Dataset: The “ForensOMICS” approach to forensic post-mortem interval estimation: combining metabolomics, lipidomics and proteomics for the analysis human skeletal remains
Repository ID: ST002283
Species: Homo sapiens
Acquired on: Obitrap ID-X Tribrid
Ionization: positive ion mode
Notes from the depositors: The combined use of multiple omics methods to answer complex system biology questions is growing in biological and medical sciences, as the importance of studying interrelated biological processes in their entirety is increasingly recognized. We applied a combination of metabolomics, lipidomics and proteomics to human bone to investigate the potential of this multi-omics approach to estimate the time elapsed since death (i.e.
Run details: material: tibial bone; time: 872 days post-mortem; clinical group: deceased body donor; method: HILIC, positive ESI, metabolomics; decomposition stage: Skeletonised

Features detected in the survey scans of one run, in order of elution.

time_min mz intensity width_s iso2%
0.09 130.1587 9.4e5 2 -
0.14 130.1587 8.8e5 3 -
0.45 130.1587 7.6e5 2 -
0.55 130.1588 1.2e6 9 -
0.64 130.1587 9.1e5 9 -
0.78 130.1587 1.4e6 4 -
0.87 130.1587 1.2e6 6 -
1.02 130.1588 1.1e6 13 -
1.16 130.1588 9.0e5 3 -
1.33 130.1587 1.0e6 11 -
1.41 126.0547 7.4e5 5 -
1.63 610.1830 1.4e6 5 39
1.64 708.5103 7.9e6 6 12
1.64 536.1646 2.1e6 5 35
1.65 680.4789 2.9e7 6 12
1.65 663.4528 2.8e7 6 -
1.68 721.5056 2.0e7 6 13
1.68 664.4563 1.3e7 6 -
1.68 617.4742 4.8e6 3 -
1.68 615.4577 2.4e6 6 -
1.68 561.4866 1.9e6 3 -
1.68 494.4412 1.8e6 5 -
1.68 582.4933 1.6e6 6 -
1.68 654.5508 1.5e6 2 -
1.68 698.5769 1.2e6 3 -
1.68 685.4348 1.1e6 3 -
1.68 742.6032 9.5e5 6 -
1.68 594.5076 8.3e5 5 -
1.68 566.4986 8.2e5 3 -
1.68 674.4620 8.0e5 3 -
1.68 610.5251 6.9e5 2 -
1.68 712.5930 6.7e5 4 -
1.68 653.5458 6.7e5 3 -
1.68 492.3235 6.7e5 3 -
1.68 499.3969 6.6e5 3 -
1.68 786.6295 6.5e5 5 -
1.69 538.4672 1.7e6 6 -
1.69 619.4891 1.2e6 6 -
1.69 633.4684 1.2e6 6 -
1.69 626.5197 9.0e5 3 -
1.69 450.4151 8.8e5 5 -
1.71 612.5185 9.7e6 5 16
1.71 577.4815 8.4e6 6 12
1.71 610.5029 6.2e6 6 -
1.71 584.4876 2.3e6 5 -
1.71 317.2680 1.9e6 5 -
1.71 375.3470 9.7e5 5 -
1.71 593.4970 6.8e5 5 -
1.72 299.2574 5.8e6 4 -
1.72 228.1953 7.7e5 4 -
1.72 173.4591 3.2e6 2 -
1.72 549.4507 2.3e6 6 -
1.72 267.1714 1.6e6 4 -
1.72 551.4656 7.5e5 6 -
1.72 586.5024 7.4e5 7 -
1.73 592.4927 3.2e6 5 -
1.73 595.4918 3.0e6 6 -
1.73 600.4821 1.9e6 4 -
1.73 598.4665 1.2e6 4 -
1.73 555.4398 1.1e6 7 -
1.73 419.3731 8.8e5 6 -
1.73 392.3735 7.3e5 4 -
1.73 669.4826 7.0e5 3 -
1.74 295.2261 1.0e8 3 2
1.74 277.2156 5.8e7 3 2
1.74 279.2312 2.6e7 8 2
1.74 485.2893 1.3e7 3 5
1.74 317.2081 1.2e7 2 -
1.74 502.3158 1.1e7 3 7
1.74 338.3411 9.5e6 4 -
1.74 626.4975 8.2e6 8 -
1.74 330.2632 7.8e6 3 -
1.74 575.4658 7.0e6 7 -
1.74 640.5346 6.3e6 5 9
1.74 684.5604 6.2e6 5 13
1.74 596.5081 5.6e6 2 -
1.74 642.4925 5.2e6 10 -
1.74 628.5128 5.0e6 8 13
1.74 624.4822 4.8e6 6 -
1.74 552.4825 4.6e6 3 7
1.74 524.4511 3.8e6 3 -
1.74 568.4770 3.7e6 5 11
1.74 573.4503 3.6e6 8 -
1.74 319.2243 3.5e6 3 -
1.74 597.5093 3.5e6 4 -
1.74 480.4254 3.4e6 3 -
1.74 644.5074 3.4e6 8 -
1.74 593.4759 3.4e6 7 -
1.74 589.4449 3.3e6 10 -
1.74 640.4770 2.8e6 8 -
1.74 508.4564 2.7e6 4 -
1.74 608.4874 2.6e6 6 -
1.74 281.2469 2.5e6 7 -
1.74 543.3421 2.4e6 3 -
1.74 396.3469 2.1e6 2 -
1.74 651.4722 2.1e6 4 -
1.74 436.3993 1.9e6 4 -
1.74 557.4553 1.8e6 8 -
1.74 323.2573 1.7e6 4 -
1.74 340.2842 1.7e6 6 -
1.74 396.3107 1.7e6 2 -
1.74 471.3672 1.7e6 5 -
1.74 464.4304 1.6e6 4 -
1.74 590.4768 1.6e6 4 -
1.74 398.3626 1.5e6 3 -
1.74 179.1426 1.4e6 3 -
1.74 631.4532 1.3e6 6 -
1.74 377.3261 1.2e6 4 -
1.74 321.2411 1.2e6 3 -
1.74 622.4663 1.2e6 6 -
1.74 452.3943 1.1e6 3 -
1.74 259.2050 1.1e6 6 -
1.74 410.3262 1.1e6 2 -
1.74 249.2207 1.1e6 3 -
1.74 430.3312 1.1e6 3 -
1.74 606.4717 1.0e6 9 -
1.74 353.2796 1.0e6 3 -
1.74 466.4098 9.9e5 5 -
1.74 564.4614 9.8e5 4 -
1.74 412.3418 9.7e5 2 -
1.74 608.4577 9.7e5 8 -
1.74 670.5455 9.5e5 6 -
1.74 530.3468 9.4e5 4 -
1.74 468.3680 9.1e5 3 -
1.74 336.3254 9.0e5 3 -
1.74 547.4345 9.0e5 7 -
1.74 350.3261 8.9e5 4 -
1.74 614.4453 8.9e5 2 -
1.74 155.1063 8.9e5 10 -
1.74 183.1375 8.9e5 3 -
1.74 384.3474 8.7e5 3 -
1.74 725.5183 8.6e5 3 -
1.74 171.1011 8.6e5 8 -
1.74 600.4262 8.5e5 6 -
1.74 251.2364 8.5e5 3 -
1.74 428.3366 8.4e5 10 -
1.74 333.2993 8.4e5 5 -
1.74 496.4203 8.3e5 5 -
1.74 611.4275 8.1e5 3 -
1.74 613.4434 8.0e5 3 -
1.74 305.2469 7.9e5 8 -
1.74 241.1945 7.9e5 6 -
1.74 189.1116 7.9e5 6 -
1.74 510.4354 7.5e5 4 -
1.74 521.4193 7.5e5 4 -
1.74 542.4039 7.4e5 5 -
1.74 629.4379 7.4e5 6 -
1.74 658.9742 7.3e5 3 -
1.74 567.4605 7.2e5 6 -
1.74 457.3514 7.2e5 5 -
1.74 514.3728 7.2e5 7 -
1.74 154.1222 7.0e5 3 -
1.74 634.4715 6.8e5 8 -
1.74 724.5111 6.7e5 4 -
1.74 441.3559 6.6e5 8 -
1.74 398.3265 6.5e5 3 -
1.74 636.4562 6.5e5 3 -
1.74 370.3316 6.4e5 3 -
1.75 394.3524 1.7e6 5 -
1.75 344.2427 1.2e6 5 -
1.75 376.2842 7.2e5 6 -
1.75 380.3372 6.7e5 4 -
1.75 439.3814 6.7e5 6 -
1.75 540.3884 6.4e5 10 -
1.77 338.2682 9.9e5 8 -
1.77 126.0546 9.5e5 52 -
1.78 283.2624 9.1e6 5 -
1.78 265.2519 2.5e6 5 -
1.78 559.4710 2.2e6 10 -
1.78 561.4860 1.3e6 5 -
1.78 424.3630 1.2e6 5 -
1.78 486.3784 1.1e6 5 -
1.78 562.4894 7.8e5 3 -
1.78 197.1167 6.9e5 7 -
1.78 173.1168 6.5e5 9 -
1.79 308.2213 2.2e7 4 2
1.79 816.6386 9.2e6 5 12
1.79 772.6128 8.9e6 5 11
1.79 728.5868 7.2e6 5 13
1.79 328.2839 5.1e6 5 -
1.79 700.5555 4.7e6 6 8
1.79 382.3315 4.4e6 5 -
1.79 656.5294 4.3e6 5 9
1.79 591.4605 4.1e6 9 -
1.79 310.2369 3.0e6 5 -
1.79 354.2998 2.9e6 5 -
1.79 482.4044 2.8e6 4 18
1.79 310.2732 2.8e6 3 -
1.79 526.4304 2.7e6 5 -
1.79 306.2056 2.4e6 5 -
1.79 438.3784 2.2e6 6 -
1.79 612.5024 2.2e6 4 -
1.79 394.3312 2.1e6 6 -
1.79 658.4867 1.9e6 8 -
1.79 368.3159 1.7e6 7 -
1.79 312.2526 1.7e6 6 -
1.79 314.2683 1.4e6 5 -
1.79 605.4394 1.4e6 8 -
1.79 468.3888 1.3e6 5 -
1.79 251.2000 1.2e6 10 -
